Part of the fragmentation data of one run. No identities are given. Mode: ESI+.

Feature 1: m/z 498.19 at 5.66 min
peak_mz        intensity [%]
196.16         7
214.92         8
269.94         10
371.17         8
378.21         6
397.12         7
410.19         7
437.03         6
442.98         10
464.22         7
479.22         6
495.25         19
496.20         100
498.19         46
498.30         9

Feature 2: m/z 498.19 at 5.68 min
peak_mz        intensity [%]
219.89         6
226.95         10
256.91         4
262.17         5
280.97         4
293.21         4
294.71         4
351.53         5
366.00         4
378.37         6
382.52         4
388.16         4
392.03         4
403.91         5
419.21         5
430.92         7
438.01         4
494.25         4
495.25         17
496.20         100
498.20         71
498.33         5

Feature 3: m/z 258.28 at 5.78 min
peak_mz        intensity [%]
87.43          7
90.06          7
106.06         7
110.06         7
125.10         8
133.10         9
149.13         6
151.03         7
161.33         10
190.95         6
210.04         7
217.07         6
218.90         7
219.12         7
221.65         7
225.18         7
231.93         6
234.93         9
256.17         7
256.26         7
256.30         25
258.28         100

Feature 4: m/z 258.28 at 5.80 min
peak_mz        intensity [%]
103.08         7
106.54         5
140.92         6
149.41         5
159.99         9
174.51         6
188.03         7
191.74         6
202.98         5
207.17         6
208.18         7
211.20         7
218.59         5
218.95         7
237.27         7
240.20         6
240.92         6
256.26         6
256.30         10
258.13         6
258.15         8
258.28         100

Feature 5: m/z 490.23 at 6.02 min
peak_mz        intensity [%]
170.09         6
176.85         7
224.20         7
226.95         8
236.05         6
288.92         14
358.16         8
365.15         6
388.25         6
393.94         6
401.17         19
401.24         7
427.04         7
432.87         7
442.20         13
451.21         6
479.07         6
479.10         8
485.16         7
488.38         7
490.23         100
490.50         6

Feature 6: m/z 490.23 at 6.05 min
peak_mz        intensity [%]
200.97         3
220.93         3
288.92         5
289.01         3
317.67         3
329.56         3
373.23         3
383.16         4
384.18         3
393.96         3
406.24         3
419.17         4
424.18         3
427.14         3
437.19         3
442.20         7
443.30         3
447.15         3
471.25         3
473.33         3
487.32         3
490.23         100

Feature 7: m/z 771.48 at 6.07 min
peak_mz        intensity [%]
188.09         3
274.04         3
292.91         3
353.26         3
375.04         3
403.23         3
422.23         3
430.91         3
491.12         3
503.85         3
560.81         3
567.24         3
568.34         3
647.79         3
662.30         3
692.06         4
692.39         4
696.84         3
724.94         3
752.54         3
767.38         3
771.48         100

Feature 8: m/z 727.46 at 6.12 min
peak_mz        intensity [%]
135.05         2
151.09         2
226.95         2
260.14         2
261.10         2
270.98         3
298.93         2
391.20         2
444.88         2
494.23         2
555.22         2
559.83         2
572.67         2
584.57         2
595.99         2
609.78         2
651.74         2
677.14         2
712.51         2
723.51         2
727.12         2
727.46         100

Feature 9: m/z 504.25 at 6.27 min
peak_mz        intensity [%]
171.06         27
243.12         41
247.20         28
261.11         26
271.81         27
288.92         30
324.92         31
379.79         34
381.18         29
407.76         26
421.22         48
425.01         34
426.26         28
428.21         30
430.91         30
437.08         28
443.16         26
444.24         35
462.14         27
491.83         34
504.25         100
504.30         28

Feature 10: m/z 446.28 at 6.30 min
peak_mz        intensity [%]
68.29          7
128.95         7
206.96         6
235.14         8
242.93         6
243.94         6
275.10         6
289.87         6
305.12         8
308.89         8
367.45         6
384.87         6
394.07         6
402.82         8
405.18         8
408.13         6
419.17         7
425.02         6
438.20         7
442.20         6
444.27         7
446.24         100

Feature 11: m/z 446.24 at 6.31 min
peak_mz        intensity [%]
81.98          2
107.97         3
114.35         3
205.12         3
223.92         3
233.46         2
320.95         2
371.88         3
384.17         3
388.80         3
406.16         3
419.18         3
421.86         4
426.84         2
435.35         3
443.23         3
446.24         100

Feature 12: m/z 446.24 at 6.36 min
peak_mz        intensity [%]
419.18         1
446.25         100
446.36         1

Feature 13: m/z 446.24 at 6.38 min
peak_mz        intensity [%]
168.10         1
188.10         1
204.97         1
211.94         1
220.03         1
226.95         1
232.92         1
238.98         1
327.93         1
333.23         1
334.31         1
352.67         1
376.25         1
383.15         1
401.17         1
411.28         1
439.33         1
443.27         1
443.36         1
446.24         100
446.40         1
446.45         1

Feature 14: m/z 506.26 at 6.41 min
peak_mz        intensity [%]
109.06         3
171.07         3
210.13         4
228.98         4
239.15         4
243.59         3
280.38         3
288.93         3
316.89         3
342.16         3
366.15         4
397.17         3
415.03         3
418.28         4
434.96         3
438.24         3
448.43         3
454.14         3
455.51         4
504.25         8
506.27         100
506.34         6

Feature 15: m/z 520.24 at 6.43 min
peak_mz        intensity [%]
111.04         5
215.03         4
237.08         6
304.15         5
315.23         5
341.20         4
368.04         4
392.87         5
401.17         4
406.89         5
435.86         5
441.13         4
456.62         5
461.69         5
475.24         4
498.15         5
498.98         5
517.33         5
517.37         15
518.40         6
520.03         5
520.25         100

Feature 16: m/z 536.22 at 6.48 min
peak_mz        intensity [%]
128.95         4
135.00         6
169.16         5
241.18         5
392.89         5
450.32         6
462.58         5
475.06         5
511.03         5
521.88         5
531.45         5
536.21         100

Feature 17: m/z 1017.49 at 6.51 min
peak_mz        intensity [%]
520.24         100
521.25         28
522.24         41
523.24         14

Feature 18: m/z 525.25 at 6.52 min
peak_mz        intensity [%]
314.54         2
499.35         2
520.24         2
521.20         2
521.25         4
522.24         100
523.25         51
525.26         4

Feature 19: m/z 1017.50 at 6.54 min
peak_mz        intensity [%]
226.98         7
278.14         5
478.22         5
478.84         5
518.36         6
520.24         100
520.98         6
521.06         6
521.25         25
522.24         22
523.24         7
536.77         6
736.82         6
783.06         6
823.29         5
940.18         8
959.39         6

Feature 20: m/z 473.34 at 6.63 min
peak_mz        intensity [%]
143.54         6
185.04         5
200.92         7
200.95         5
207.06         6
278.21         6
291.16         5
291.23         7
300.92         6
341.11         6
387.17         6
394.91         6
409.05         5
428.18         6
429.88         7
437.92         5
441.04         7
455.35         8
469.23         6
473.02         6
473.29         14
473.34         100

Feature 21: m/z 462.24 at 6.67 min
peak_mz        intensity [%]
219.09         11
242.96         9
293.99         10
302.89         8
316.23         8
331.75         11
336.82         10
354.90         9
380.64         9
401.18         11
406.16         11
415.19         23
418.92         10
428.22         9
443.16         8
454.91         9
459.28         11
460.24         10
460.29         8
460.38         8
462.05         8
462.24         100

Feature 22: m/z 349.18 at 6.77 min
peak_mz        intensity [%]
113.05         9
123.12         8
126.96         9
166.97         8
179.11         8
187.01         7
215.10         9
236.97         7
256.32         8
257.82         7
262.91         6
265.18         7
269.11         10
270.31         14
270.35         8
271.31         6
281.91         10
288.92         8
310.12         11
318.60         7
349.18         100
349.30         9

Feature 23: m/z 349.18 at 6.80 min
peak_mz        intensity [%]
52.50          5
180.09         4
197.03         4
198.25         3
213.92         4
223.77         4
236.91         4
292.01         5
294.22         4
309.22         3
310.21         3
317.18         4
317.87         3
324.11         4
347.19         3
347.26         4
347.29         3
349.18         100
349.24         4

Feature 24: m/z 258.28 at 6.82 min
peak_mz        intensity [%]
92.57          6
105.07         8
127.16         8
141.09         6
142.22         8
170.01         7
178.98         9
224.20         7
243.15         6
256.19         8
256.26         7
256.30         5
258.13         7
258.28         100
258.59         6

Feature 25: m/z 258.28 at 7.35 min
peak_mz        intensity [%]
123.89         7
147.11         7
149.13         10
149.61         7
152.12         9
160.89         10
169.04         6
176.67         9
182.08         7
193.85         7
194.98         8
197.98         9
198.98         7
201.58         7
203.10         7
210.93         7
216.96         7
232.93         9
256.26         13
256.31         9
258.08         8
258.28         100

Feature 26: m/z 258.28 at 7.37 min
peak_mz        intensity [%]
90.23          5
111.97         7
120.99         6
128.10         5
149.02         6
150.09         5
170.01         6
174.90         7
178.99         6
184.12         7
190.17         5
232.83         5
236.95         5
239.23         4
241.28         5
246.33         5
256.18         4
256.26         12
256.30         5
258.16         5
258.28         100

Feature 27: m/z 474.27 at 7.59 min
peak_mz        intensity [%]
135.05         4
218.87         6
227.96         5
238.27         4
254.25         4
264.97         3
286.31         6
295.23         3
298.86         5
388.26         4
414.19         4
415.74         4
428.19         3
429.19         4
441.23         4
458.76         5
465.30         5
470.36         4
470.80         4
472.60         4
474.28         100
474.35         7

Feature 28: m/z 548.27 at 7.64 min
peak_mz        intensity [%]
226.95         7
232.96         5
275.54         4
288.92         4
315.02         6
381.71         5
395.43         5
412.38         6
432.89         5
438.86         5
446.26         5
482.81         4
488.25         5
536.96         5
545.37         8
546.36         9
546.40         4
546.52         5
548.16         5
548.28         100
548.36         4
548.49         5

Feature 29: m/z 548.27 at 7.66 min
peak_mz        intensity [%]
111.58         2
117.41         3
119.11         2
133.09         2
220.94         2
223.13         2
241.09         2
252.23         2
264.13         2
307.64         2
323.19         2
366.17         2
366.39         2
434.96         2
509.04         2
531.32         2
534.47         2
545.37         4
546.37         2
548.07         2
548.28         100
548.39         3

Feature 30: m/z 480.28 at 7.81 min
peak_mz        intensity [%]
97.10          3
125.10         4
137.20         3
220.94         3
242.10         4
247.18         3
340.92         3
350.90         3
367.16         4
367.32         3
370.91         3
418.86         3
420.23         8
446.08         3
446.17         3
447.23         4
448.26         10
448.31         6
450.26         10
450.85         4
480.28         100
480.51         4

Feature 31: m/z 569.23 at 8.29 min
peak_mz        intensity [%]
135.06         7
226.96         8
233.06         6
235.13         7
280.90         6
282.16         7
288.94         9
362.93         11
367.88         6
399.16         7
484.92         7
489.82         8
505.96         6
523.03         6
533.85         8
539.31         6
566.59         6
569.11         5
569.23         100
569.31         14
569.37         9
569.44         6

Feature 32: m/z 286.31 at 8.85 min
peak_mz        intensity [%]
47.75          4
102.09         3
116.31         4
122.06         3
134.77         3
157.08         3
178.85         3
191.91         3
193.98         3
196.22         3
197.26         3
232.01         3
241.13         3
243.14         3
243.21         3
251.01         5
256.58         4
261.16         4
269.19         3
284.14         3
284.29         100
286.31         98

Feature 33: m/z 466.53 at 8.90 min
peak_mz        intensity [%]
135.05         6
158.97         5
221.12         7
242.93         6
243.94         8
253.09         6
301.05         5
313.81         6
314.86         7
315.17         6
320.23         5
329.26         6
357.14         6
372.88         6
444.11         6
449.17         6
463.26         9
463.78         7
464.18         6
464.31         6
466.54         100
466.82         14

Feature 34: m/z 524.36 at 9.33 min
peak_mz        intensity [%]
106.97         5
111.12         5
114.70         5
158.97         5
173.16         5
200.95         5
213.07         6
221.83         5
271.18         5
315.19         6
320.87         5
353.37         5
359.26         5
386.90         5
481.37         5
521.82         5
522.25         7
522.29         8
522.60         100
524.25         5
524.36         70
524.60         15

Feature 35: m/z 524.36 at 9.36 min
peak_mz        intensity [%]
90.54          8
180.09         10
184.90         8
185.64         8
214.65         8
243.18         8
311.17         7
359.76         9
389.84         7
391.87         7
412.13         8
417.45         8
427.29         7
442.75         7
458.20         7
498.94         10
521.17         8
521.85         7
522.60         100
524.36         58
524.52         11
524.60         17

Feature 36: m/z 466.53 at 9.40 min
peak_mz        intensity [%]
175.92         3
183.05         4
199.02         3
235.60         3
242.29         5
252.89         3
270.33         5
275.06         3
327.79         3
352.88         4
391.28         3
394.42         4
399.26         4
401.17         3
409.39         3
438.19         3
463.32         4
463.64         4
464.27         4
466.53         100
466.59         5
466.81         3

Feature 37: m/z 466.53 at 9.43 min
peak_mz        intensity [%]
91.06          4
135.05         3
171.10         3
226.95         3
247.14         3
251.03         3
278.97         3
288.91         3
339.68         4
357.14         3
372.95         3
391.32         3
424.58         3
430.93         3
448.88         5
463.18         2
466.26         3
466.32         6
466.41         3
466.44         4
466.53         100
466.82         3

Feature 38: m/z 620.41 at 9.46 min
peak_mz        intensity [%]
144.08         11
226.95         8
228.98         10
263.12         11
336.94         9
352.89         9
366.92         8
398.91         12
414.86         8
509.32         12
545.86         10
552.84         8
563.35         9
578.20         10
584.38         10
588.32         8
617.42         16
617.52         10
617.94         9
618.43         16
620.41         100
620.59         7

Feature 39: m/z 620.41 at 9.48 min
peak_mz        intensity [%]
223.10         5
226.95         10
226.98         7
249.71         5
263.12         5
365.21         6
430.91         5
478.26         5
486.85         5
526.64         6
553.30         5
609.41         8
609.69         5
617.35         5
617.77         5
617.93         15
618.43         9
620.30         7
620.41         100
620.49         5
620.55         5
620.74         6

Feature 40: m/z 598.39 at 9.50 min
peak_mz        intensity [%]
97.09          9
133.09         8
158.96         11
175.13         8
210.12         6
226.95         19
294.94         7
299.92         6
302.15         7
362.93         10
388.28         7
393.74         6
460.18         6
559.03         8
566.88         6
566.92         7
587.40         7
587.46         8
595.91         17
598.14         8
598.40         100
598.49         7

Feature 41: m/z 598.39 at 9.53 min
peak_mz        intensity [%]
57.41          8
118.09         7
226.95         7
235.13         9
257.15         7
257.73         7
275.66         8
283.26         8
285.17         8
285.25         7
311.93         7
312.32         9
379.91         8
397.24         8
430.91         9
459.86         9
462.69         8
595.93         15
596.42         13
596.64         8
598.35         15
598.40         100

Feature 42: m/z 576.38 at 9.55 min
peak_mz        intensity [%]
133.08         7
216.90         8
226.96         8
234.05         7
277.13         7
327.29         8
356.91         7
371.16         7
402.97         9
438.34         7
442.87         11
481.56         7
488.76         7
496.96         8
537.61         8
537.96         8
538.71         12
573.39         7
573.91         8
574.35         10
574.40         8
576.39         100

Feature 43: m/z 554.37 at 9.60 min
peak_mz        intensity [%]
144.08         11
217.08         11
217.94         8
218.92         11
226.95         25
272.70         10
282.27         10
332.95         9
392.65         10
416.78         8
420.89         10
422.96         13
503.86         10
509.99         10
512.09         8
543.38         8
543.88         9
547.91         9
551.48         9
551.63         16
551.91         15
554.37         100

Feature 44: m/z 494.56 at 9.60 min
peak_mz        intensity [%]
64.74          10
90.98          10
158.96         10
195.03         9
214.16         9
220.94         10
226.95         20
251.92         13
270.31         15
271.31         9
288.92         9
292.92         10
354.77         12
361.10         10
382.83         11
385.18         9
437.27         9
473.32         10
477.21         9
492.29         9
494.46         10
494.57         100

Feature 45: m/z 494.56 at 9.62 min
peak_mz        intensity [%]
158.96         6
183.02         6
220.93         8
226.95         17
242.28         6
288.93         21
289.92         6
294.95         7
306.92         6
362.92         9
373.16         9
381.29         7
424.22         6
428.24         8
447.25         7
455.13         6
471.78         7
471.81         7
492.31         8
494.27         7
494.31         6
494.57         100

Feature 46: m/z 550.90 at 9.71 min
peak_mz        intensity [%]
135.09         59
173.16         46
175.09         39
249.13         40
330.25         43
370.27         43
481.25         41
493.40         33
535.16         38
542.40         43
542.92         62
548.40         39
548.61         24
548.84         39
550.62         100
551.02         37

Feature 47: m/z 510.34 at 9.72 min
peak_mz        intensity [%]
226.95         4
232.13         4
235.13         4
254.14         4
256.26         8
283.97         4
306.89         5
336.66         4
371.17         4
439.16         4
442.87         5
483.23         4
499.37         4
507.30         4
507.37         8
507.41         4
508.06         4
508.29         4
508.42         5
508.54         51
510.35         100
510.56         12

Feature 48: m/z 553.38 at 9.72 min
peak_mz        intensity [%]
128.95         8
142.93         5
158.96         5
224.11         8
226.95         11
240.27         9
254.14         9
281.94         7
337.13         6
374.88         5
403.23         8
453.75         7
491.78         7
508.54         6
523.12         7
538.81         5
550.63         6
551.27         6
551.32         8
551.59         5
551.63         6
553.38         100

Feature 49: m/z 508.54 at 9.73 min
peak_mz        intensity [%]
175.07         12
206.03         10
209.10         11
221.13         9
222.50         10
232.14         10
240.28         10
262.90         11
285.72         13
288.92         12
326.35         10
358.26         12
366.91         9
368.79         10
372.97         9
397.23         8
439.16         10
471.79         10
492.56         10
499.84         11
506.34         9
508.54         100

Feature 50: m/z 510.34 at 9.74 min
peak_mz        intensity [%]
210.12         6
214.16         6
226.95         6
232.91         5
242.92         5
243.18         7
298.17         5
307.89         5
329.25         5
331.25         6
385.38         5
400.06         5
464.52         5
474.30         5
481.26         5
499.36         11
507.33         5
507.86         7
508.55         95
508.68         8
510.34         100
510.55         13

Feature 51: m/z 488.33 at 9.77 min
peak_mz        intensity [%]
139.59         6
210.12         5
218.91         4
226.95         5
227.95         5
249.19         4
308.85         4
343.35         5
351.19         4
362.71         5
416.57         5
421.89         6
429.24         4
450.81         7
450.87         5
452.79         5
477.34         8
477.83         4
485.29         4
485.83         5
486.36         5
488.33         100

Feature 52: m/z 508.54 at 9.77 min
peak_mz        intensity [%]
178.08         10
184.89         7
210.12         10
223.11         9
226.95         8
235.80         10
256.26         7
267.13         7
276.16         6
288.94         10
307.79         7
329.25         9
351.20         10
391.19         7
410.49         7
439.15         15
493.55         7
505.46         8
506.32         8
508.38         8
508.54         100
508.78         7

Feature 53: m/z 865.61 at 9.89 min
peak_mz        intensity [%]
71.34          8
82.51          8
99.64          7
158.97         8
200.95         7
226.95         33
242.93         11
265.89         11
351.82         9
362.93         14
456.82         7
592.81         10
661.82         8
696.46         7
712.31         8
728.93         7
780.08         7
794.82         7
806.28         8
831.27         7
863.60         7
865.62         100

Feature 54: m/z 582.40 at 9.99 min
peak_mz        intensity [%]
140.84         4
158.96         4
172.01         4
173.15         4
175.02         4
226.95         10
278.23         5
306.90         4
308.89         4
362.92         6
381.17         5
390.95         4
413.27         4
444.84         4
467.92         4
486.61         4
547.74         4
551.33         4
580.39         5
582.34         4
582.40         100
582.72         4

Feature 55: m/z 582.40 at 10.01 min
peak_mz        intensity [%]
90.72          6
158.96         12
214.15         6
226.95         17
243.95         6
271.27         6
301.21         6
308.89         7
312.33         8
338.24         6
379.90         7
403.24         8
411.19         6
430.92         6
444.86         6
446.86         5
447.90         8
553.40         6
579.30         8
579.91         7
582.27         7
582.40         100

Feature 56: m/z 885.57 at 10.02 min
peak_mz        intensity [%]
200.96         5
226.95         13
320.87         5
404.27         5
413.27         30
414.27         9
419.32         6
430.91         6
446.81         6
492.56         5
494.56         9
495.30         100
496.30         23
496.76         5
537.34         5
580.82         5
584.06         6
749.81         5
821.61         7
881.58         6
881.63         7
882.77         6

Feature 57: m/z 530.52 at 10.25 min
peak_mz        intensity [%]
158.97         11
200.95         6
204.19         5
226.95         19
227.96         6
249.18         6
263.12         6
310.18         5
330.90         5
419.24         5
430.92         5
449.18         5
464.75         6
482.91         5
498.13         5
524.27         5
527.28         7
527.81         7
528.28         5
528.32         5
530.27         6
530.53         100

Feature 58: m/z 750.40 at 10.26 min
peak_mz        intensity [%]
90.97          6
158.96         7
195.03         7
224.89         6
226.95         13
279.15         7
306.90         7
371.15         7
430.91         9
682.70         7
693.34         7
694.35         7
695.35         14
709.38         100
709.87         7
710.05         7
710.38         33
711.38         69
712.38         19
712.48         8
713.37         7
748.85         8

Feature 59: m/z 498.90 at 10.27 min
peak_mz        intensity [%]
90.98          6
158.96         19
218.93         8
226.95         100
227.95         22
235.13         6
294.94         17
362.93         34
371.17         8
388.85         7
432.25         6
455.94         8
466.82         8
467.79         7
478.51         7
495.49         7
495.57         26
496.31         13
496.57         9
496.82         14
497.18         6
497.34         8

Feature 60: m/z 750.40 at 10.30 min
peak_mz        intensity [%]
107.69         4
158.97         6
226.95         9
240.90         4
298.90         4
430.92         5
548.84         5
615.44         5
693.34         5
694.35         7
695.34         7
709.38         100
709.47         7
710.39         53
710.49         5
711.38         45
712.38         26
713.39         7
726.15         5
746.85         6
748.59         5
750.50         6

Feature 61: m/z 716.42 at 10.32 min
peak_mz        intensity [%]
158.96         5
205.94         4
209.07         3
220.47         4
226.95         6
285.82         3
312.83         4
324.56         4
345.13         3
362.93         4
372.89         4
388.85         6
424.24         5
432.23         3
442.87         5
489.22         3
515.90         4
550.00         4
681.40         3
712.59         5
716.22         3
716.43         100

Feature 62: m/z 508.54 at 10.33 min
peak_mz        intensity [%]
169.19         7
172.49         8
184.89         8
226.96         6
242.11         7
256.09         7
256.26         7
257.26         8
270.31         8
283.51         7
284.30         21
299.86         7
318.85         6
371.15         11
382.42         9
396.75         8
439.16         13
442.86         6
454.84         9
506.39         11
506.69         6
508.55         100

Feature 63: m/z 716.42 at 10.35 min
peak_mz        intensity [%]
155.11         3
209.13         3
211.12         3
216.90         3
219.17         3
226.95         7
236.02         3
244.16         3
320.85         4
345.24         3
362.93         3
424.24         4
430.91         4
434.66         3
442.87         4
444.86         5
447.91         4
505.31         3
515.90         6
523.85         3
661.97         3
716.42         100

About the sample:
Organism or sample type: Cyanobacteria
MS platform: maXis
Preparation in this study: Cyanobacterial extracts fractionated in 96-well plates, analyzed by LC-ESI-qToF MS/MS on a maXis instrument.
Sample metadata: method: LC-ESI-qToF MS/MS, maXis
Title: Cyanobacteria
MassIVE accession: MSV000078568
